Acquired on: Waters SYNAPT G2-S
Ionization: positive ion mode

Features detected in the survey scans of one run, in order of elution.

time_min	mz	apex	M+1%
12.70	187.126	3.1e2	-
12.71	133.065	3.5e2	-
12.72	178.130	2.6e2	-
12.72	170.097	4.0e2	-
12.72	123.064	2.7e2	-
12.74	91.054	3.5e2	-
12.75	136.021	2.5e2	-
12.75	174.127	2.5e2	-
12.75	183.093	2.4e2	-
12.76	178.129	3.0e2	-
12.76	122.061	3.6e2	-
12.76	199.180	3.6e2	-
12.78	163.074	3.7e2	-
12.78	187.126	2.9e2	-
12.79	123.043	2.5e2	-
12.79	122.060	3.6e2	-
12.80	429.085	2.4e2	25
12.80	133.065	3.9e2	-
12.81	280.096	2.8e2	-
12.82	220.180	3.7e2	-
12.82	159.117	3.1e2	-
12.82	121.028	2.4e2	-
12.83	219.176	3.4e2	-
12.83	133.064	3.0e2	-
12.83	355.069	3.9e2	-
12.83	77.039	2.4e2	-
12.84	163.075	2.8e2	-
12.84	105.070	2.7e2	-
12.87	174.128	2.5e2	-
12.87	148.038	2.4e2	-
12.88	177.090	2.7e2	-
12.88	235.168	4.1e2	18
12.88	219.171	3.2e2	-
12.89	503.105	3.8e2	-
12.89	91.054	2.6e2	-
12.89	104.050	3.4e2	-
12.89	199.179	3.2e2	-
12.89	282.053	2.6e2	-
12.90	355.065	2.6e2	-
12.90	122.060	4.4e2	-
12.92	163.075	3.0e2	-
12.93	122.062	3.8e2	-
12.93	133.064	3.8e2	-
12.93	174.126	2.7e2	-
12.93	162.100	3.5e2	-
12.93	504.109	2.7e2	-
12.93	131.086	3.5e2	-
12.93	91.055	2.6e2	-
12.94	117.070	2.6e2	-
12.94	119.086	2.8e2	-
12.94	280.095	3.3e2	-
12.94	223.064	2.9e2	-
12.95	163.075	3.1e2	-
12.95	105.070	3.0e2	-
12.95	125.061	2.6e2	-
12.97	187.125	3.1e2	-
12.98	235.169	3.2e2	-
12.98	174.128	3.1e2	-
12.98	221.154	4.0e2	-
12.99	355.069	3.6e2	-
12.99	282.052	3.1e2	-
12.99	122.060	2.9e2	-
13.00	503.111	2.8e2	-
13.00	105.033	3.7e2	-
13.00	220.113	2.4e2	-
13.01	179.061	3.5e2	-
13.01	133.064	2.8e2	-
13.02	159.116	3.2e2	-
13.03	187.127	3.0e2	-
13.03	429.085	2.5e2	-
13.03	371.101	2.5e2	-
13.04	163.075	3.2e2	-
13.04	162.098	3.0e2	-
13.05	119.085	3.4e2	-
13.05	221.155	2.7e2	-
13.08	503.103	3.2e2	26
13.08	133.066	3.9e2	-
13.08	159.117	3.8e2	-
13.09	355.068	2.9e2	-
13.10	199.180	3.8e2	-
13.11	105.034	4.2e2	-
13.11	355.073	2.7e2	-
13.11	136.077	2.7e2	-
13.11	503.106	3.6e2	-
13.11	235.167	3.1e2	-
13.12	133.066	3.2e2	-
13.12	220.180	2.9e2	-
13.12	429.086	3.2e2	-
13.12	159.117	2.7e2	-
13.13	163.074	2.6e2	-
13.13	187.126	3.9e2	-
13.13	178.129	2.5e2	-
13.13	174.127	2.6e2	-
13.13	121.065	2.5e2	-
13.14	122.060	4.1e2	-
13.15	119.085	2.8e2	-
13.15	122.062	3.4e2	-
13.15	117.070	3.3e2	-
13.15	187.126	2.5e2	-
13.16	355.069	3.1e2	-
